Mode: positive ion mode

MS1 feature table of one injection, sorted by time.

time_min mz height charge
2.38 577.264 7.5e3 1
2.38 441.331 7.2e3 -
2.38 221.169 6.5e3 -
2.38 475.255 4.9e3 2
2.38 114.091 4.1e3 -
2.38 169.046 3.9e3 -
2.38 475.504 3.5e3 -
2.38 129.979 3.4e3 -
2.38 494.018 3.1e3 -
2.38 493.768 3.1e3 2
2.38 633.671 3.0e3 -
2.39 682.037 3.4e3 3
2.39 435.485 2.9e3 -
2.39 218.974 4.0e3 -
2.39 304.132 4.0e3 -
2.39 435.233 3.0e3 2
2.39 358.208 3.0e3 3
2.40 236.073 4.2e3 -
2.40 467.222 3.3e3 -
2.40 525.285 3.0e3 3
2.40 448.255 9.9e3 -
2.40 459.241 8.7e3 2
2.40 456.235 7.5e3 2
2.40 873.512 3.9e3 1
2.40 692.377 3.7e3 3
2.40 509.605 3.1e3 3
2.40 419.892 2.8e3 3
2.41 304.492 5.6e3 -
2.41 448.750 4.6e3 -
2.41 597.311 3.9e3 3
2.41 488.729 3.9e3 2
2.41 590.301 4.0e3 -
2.41 472.925 3.6e3 3
2.41 561.284 3.1e3 2
2.41 590.052 3.0e3 -
2.42 261.143 1.1e4 -
2.42 329.693 3.8e3 -
2.42 442.558 1.8e4 3
2.42 332.173 3.1e3 -
2.43 547.620 6.2e3 3
2.43 362.193 6.1e3 -
2.43 676.338 5.1e3 -
2.43 487.257 3.8e3 2
2.43 676.082 3.7e3 2
2.43 601.316 3.7e3 1
2.43 378.631 3.2e3 -
2.43 718.308 3.2e3 1
2.43 239.966 5.7e3 -
2.43 126.990 4.1e3 -
2.43 487.509 4.1e3 2
2.43 326.173 3.7e3 -
2.43 160.075 2.8e3 -
2.44 283.175 2.0e4 -
2.44 527.790 5.8e3 -
2.44 300.201 3.2e3 -
2.44 662.662 2.8e3 -
2.44 686.317 2.3e4 1
2.44 362.636 1.4e4 2
2.44 513.270 3.9e3 -
2.44 321.128 3.5e3 -
2.44 558.288 3.5e3 2
2.44 528.282 2.7e3 -
2.45 504.936 5.5e3 3
2.45 381.610 5.1e3 2
2.45 298.043 4.7e3 -
2.45 317.670 3.1e3 2
2.45 397.637 2.9e3 -
2.45 316.211 6.1e3 1
2.45 239.969 5.8e3 -
2.45 118.122 5.1e3 -
2.46 272.933 6.7e3 -
2.46 231.907 4.3e3 -
2.46 622.315 3.0e3 2
2.47 434.874 4.2e3 3
2.48 548.286 4.8e3 -
2.48 236.999 3.9e3 -
2.48 461.250 3.9e3 3
2.48 437.728 3.1e3 2
2.48 458.554 6.3e3 3
2.48 491.753 3.7e3 -
2.49 301.118 1.1e4 1
2.49 715.832 4.5e3 -
2.49 477.561 1.7e4 3
2.49 384.771 9.2e3 -
2.49 490.211 4.9e3 -
2.49 126.995 4.3e3 -
2.49 481.250 3.0e3 2
2.50 174.021 1.7e4 1
2.50 760.881 1.0e4 2
2.50 779.855 5.1e3 2
2.50 213.983 4.2e3 -
2.50 505.262 4.2e3 3
2.50 771.874 3.9e3 2
2.50 514.913 3.4e3 3
2.50 399.923 2.8e3 2
2.50 268.660 9.5e3 -
2.50 771.867 3.3e3 2
2.50 532.886 3.1e3 3
2.51 520.238 1.5e4 3
2.51 438.912 3.7e3 -
2.51 465.238 3.1e3 -
2.51 257.975 4.6e3 -
2.51 222.147 2.8e3 -
2.52 316.056 2.1e4 -
2.52 88.954 2.0e4 -
2.52 198.941 1.4e4 -
2.52 318.878 8.5e3 -
2.52 120.080 6.1e3 -
2.52 280.097 5.7e3 -
2.52 229.143 3.1e3 -
2.52 167.012 1.7e4 -
2.52 585.373 1.1e4 1
2.52 272.936 6.8e3 -
2.52 293.189 4.0e3 -
2.53 402.167 4.5e3 -
2.53 765.371 2.1e4 2
2.53 523.233 2.0e4 3
2.53 392.678 1.9e4 2
2.53 392.928 1.4e4 -
2.53 239.966 6.5e3 1
2.53 535.879 5.5e3 3
2.53 517.908 5.3e3 3
2.53 488.283 3.2e3 -
2.54 167.011 1.5e4 -
2.54 456.727 6.8e3 -
2.54 784.345 4.0e3 2
2.54 295.130 3.2e3 -
2.54 470.724 2.7e3 -
2.54 396.872 1.5e4 3
2.54 437.753 1.2e4 2
2.54 304.820 6.2e3 3
2.54 821.406 4.0e3 -
2.54 594.803 3.8e3 2
2.54 448.746 3.1e3 -
2.55 130.158 2.1e4 -
2.55 588.776 5.2e3 2
2.55 588.528 4.8e3 2
2.56 344.227 1.8e4 1
2.56 560.253 5.3e3 3
2.56 365.154 4.6e3 -
2.57 653.326 1.6e4 1
2.57 346.139 8.7e3 2
2.57 139.018 8.1e3 -
2.57 547.760 4.9e3 2
2.57 218.977 3.7e3 -
2.57 361.122 3.2e3 -
2.58 526.293 9.3e3 -
2.58 372.219 6.2e3 2
2.58 491.752 5.6e3 2
2.58 543.966 3.2e3 3
2.58 526.044 7.8e3 2
2.58 358.198 5.6e3 -
2.58 421.241 2.9e3 -
2.59 255.945 1.4e4 -
2.59 472.287 7.1e3 2
2.59 167.549 4.6e3 -
2.59 583.277 9.7e3 2
2.59 572.298 6.0e3 3
2.59 239.966 5.9e3 -
2.59 386.731 5.2e3 2
2.59 401.839 3.8e3 -
2.59 392.234 3.0e3 3
2.60 770.568 8.3e3 3
2.60 679.211 6.7e3 -
2.60 834.912 5.7e3 -
2.60 679.354 5.0e3 -
2.60 660.491 3.6e3 -
2.60 770.403 3.5e3 1
2.60 661.344 3.2e3 -
2.60 578.803 3.0e3 -
2.61 621.572 2.3e4 -
2.61 710.505 2.2e4 -
2.61 621.196 2.0e4 2
2.61 827.754 1.6e4 -
2.61 993.504 1.5e4 1
2.61 993.704 1.5e4 -
2.61 828.755 1.4e4 -
2.61 834.415 1.4e4 -
2.61 834.580 1.3e4 -
2.61 993.304 1.2e4 -
2.61 452.730 1.2e4 2
2.61 993.905 1.2e4 -
2.61 715.356 1.1e4 -
2.61 715.497 1.0e4 -
2.61 660.774 1.0e4 -
2.61 770.735 9.7e3 -
2.61 660.916 9.4e3 -
2.61 834.748 9.0e3 -
2.61 660.628 8.7e3 -
2.61 621.071 7.8e3 1
2.61 661.058 7.2e3 -
2.61 621.822 7.2e3 -
2.61 715.640 7.2e3 -
2.61 715.213 7.0e3 -
2.61 679.067 6.9e3 -
2.61 771.067 6.7e3 -
2.61 994.104 6.4e3 -
2.61 792.076 5.9e3 -
2.61 578.309 5.9e3 -
2.61 678.924 5.4e3 -
